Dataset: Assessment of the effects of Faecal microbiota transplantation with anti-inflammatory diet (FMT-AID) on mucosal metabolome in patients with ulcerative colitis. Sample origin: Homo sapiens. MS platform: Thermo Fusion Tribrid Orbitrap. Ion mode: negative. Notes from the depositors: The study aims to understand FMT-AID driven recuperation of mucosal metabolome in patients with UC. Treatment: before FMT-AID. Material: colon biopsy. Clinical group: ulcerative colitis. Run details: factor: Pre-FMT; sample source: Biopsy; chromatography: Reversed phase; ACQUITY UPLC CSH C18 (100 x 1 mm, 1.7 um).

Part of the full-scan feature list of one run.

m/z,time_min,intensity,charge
504.3097,11.55,7.4e4,1
267.1439,11.55,4.6e4,-
412.1925,11.55,4.3e4,-
493.2928,11.55,3.3e4,-
277.2174,11.55,3.0e4,-
377.1426,11.55,3.0e4,-
117.9248,11.55,2.2e4,-
572.2918,11.55,2.0e4,-
479.2844,11.55,1.8e4,-
100.9445,11.55,1.8e4,-
836.5453,11.55,1.3e4,-
283.1374,11.55,1.1e4,-
392.2079,11.58,2.0e4,-
311.1603,11.58,1.9e4,-
303.2002,11.58,1.9e4,-
619.2894,11.61,4.4e4,-
525.3259,11.61,3.0e4,-
451.2831,11.61,2.5e4,-
811.5332,11.61,1.5e4,-
527.3052,11.64,8.1e4,-
509.2944,11.64,7.8e4,-
455.2476,11.64,7.3e4,1
511.2736,11.64,7.0e4,-
499.3102,11.64,5.1e4,-
447.1345,11.64,5.0e4,1
521.3309,11.64,4.4e4,-
507.3153,11.64,3.4e4,-
509.2582,11.64,2.4e4,-
523.3110,11.64,2.4e4,-
749.5329,11.64,2.2e4,-
521.2582,11.64,2.2e4,-
886.5547,11.64,2.0e4,-
787.5335,11.64,1.9e4,-
333.1360,11.64,1.7e4,-
542.3248,11.64,1.7e4,-
835.5345,11.64,1.3e4,-
769.5032,11.64,1.3e4,-
336.6616,11.64,1.2e4,-
496.2674,11.64,1.2e4,-
429.2314,11.64,1.1e4,-
445.2266,11.64,1.1e4,-
488.2408,11.64,9.9e3,-
297.2436,11.67,6.3e4,1
568.3622,11.67,6.2e4,1
429.2858,11.67,5.2e4,-
511.3103,11.67,5.2e4,1
397.1691,11.67,4.8e4,1
513.2892,11.67,4.8e4,1
525.2894,11.67,3.7e4,1
530.2871,11.67,2.8e4,-
597.3049,11.67,2.7e4,-
512.2677,11.67,2.6e4,-
385.2057,11.67,2.4e4,-
496.2828,11.67,2.0e4,-
513.2742,11.67,2.0e4,-
378.1100,11.67,1.7e4,-
115.9069,11.67,1.7e4,-
335.1900,11.67,1.7e4,-
463.1117,11.67,1.6e4,-
101.9413,11.67,1.5e4,-
657.3317,11.67,1.4e4,-
394.1752,11.67,1.3e4,-
557.3518,11.67,1.1e4,-
539.2690,11.67,1.1e4,-
443.2476,11.67,1.1e4,-
467.2779,11.70,6.5e4,1
571.2886,11.70,5.6e4,-
397.2056,11.70,3.9e4,-
102.9333,11.70,3.5e4,-
555.3364,11.70,3.4e4,-
511.2569,11.70,2.6e4,-
441.1266,11.70,2.3e4,-
376.1882,11.70,2.1e4,-
399.2214,11.70,1.9e4,-
473.2485,11.70,1.6e4,-
531.3000,11.70,1.3e4,-
355.1952,11.70,1.2e4,-
761.5180,11.70,1.1e4,-
550.2926,11.70,1.1e4,-
447.1438,11.70,1.1e4,-
117.9189,11.73,7.5e4,-
133.9234,11.73,5.6e4,-
299.0311,11.73,3.1e4,-
642.3631,11.73,1.9e4,-
512.2785,11.73,1.6e4,-
487.2736,11.73,1.3e4,-
174.9599,11.73,1.2e4,-
522.3246,11.73,1.2e4,-
183.0299,11.73,1.2e4,-
102.9318,11.76,7.5e4,-
377.1065,11.76,6.9e4,-
541.3207,11.76,5.5e4,-
353.1427,11.76,4.4e4,-
259.0283,11.76,4.0e4,-
525.2536,11.76,1.1e4,-
461.1645,11.79,6.0e4,-
510.2982,11.79,1.9e4,-
288.9367,11.79,1.8e4,-
253.2174,11.79,1.5e4,-
84.9905,11.79,1.4e4,-
